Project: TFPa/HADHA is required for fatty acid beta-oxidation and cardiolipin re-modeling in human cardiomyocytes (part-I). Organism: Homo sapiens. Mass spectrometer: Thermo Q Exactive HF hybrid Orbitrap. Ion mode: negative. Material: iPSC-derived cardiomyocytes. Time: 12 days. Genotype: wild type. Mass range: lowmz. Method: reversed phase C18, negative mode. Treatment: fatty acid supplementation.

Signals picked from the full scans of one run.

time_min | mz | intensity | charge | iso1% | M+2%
11.10 | 391.1979 | 1.2e5 | - | - | -
11.10 | 220.9599 | 2.8e5 | - | - | -
11.10 | 892.6829 | 1.6e5 | - | - | -
11.10 | 199.1699 | 1.2e5 | - | - | -
11.10 | 620.4648 | 1.1e5 | - | - | -
11.11 | 297.2436 | 1.6e5 | - | - | -
11.12 | 160.9785 | 1.6e5 | - | - | -
11.13 | 212.9245 | 1.8e5 | - | - | -
11.14 | 139.0059 | 6.3e5 | - | - | -
11.14 | 211.2288 | 1.7e5 | - | - | -
11.14 | 451.3099 | 1.1e5 | - | - | -
11.14 | 1002.8110 | 1.1e5 | - | - | -
11.14 | 212.0471 | 1.1e5 | - | - | -
11.14 | 212.0208 | 6.5e5 | - | - | -
11.14 | 481.3310 | 1.7e5 | - | - | -
11.14 | 294.1795 | 1.4e5 | - | - | -
11.16 | 212.9273 | 2.0e5 | - | - | -
11.18 | 258.0801 | 1.2e5 | - | - | -
11.18 | 347.1709 | 1.1e5 | - | - | -
11.20 | 150.0009 | 2.5e5 | - | - | -
11.20 | 577.4151 | 2.1e5 | - | - | -
11.20 | 226.0903 | 2.0e5 | - | - | -
11.20 | 285.2708 | 1.1e5 | - | - | -
11.20 | 159.0109 | 1.1e5 | - | - | -
11.21 | 141.0522 | 3.4e5 | - | - | -
11.21 | 933.7272 | 2.7e5 | - | - | -
11.21 | 185.9105 | 1.9e5 | - | - | -
11.21 | 365.2673 | 1.8e5 | - | - | -
11.21 | 340.9402 | 1.7e5 | - | - | -
11.21 | 373.0107 | 1.5e5 | - | - | -
11.21 | 208.3507 | 1.3e5 | - | - | -
11.21 | 321.1555 | 1.1e5 | - | - | -
11.21 | 873.7068 | 1.1e5 | - | - | -
11.22 | 212.1283 | 5.6e5 | - | - | -
11.22 | 403.3068 | 1.4e5 | - | - | -
11.23 | 373.3143 | 1.1e5 | - | - | -
11.23 | 935.7291 | 1.0e5 | - | - | -
11.23 | 255.0726 | 1.6e5 | - | - | -
11.24 | 244.9529 | 1.0e5 | - | - | -
11.25 | 450.3154 | 4.4e5 | - | - | -
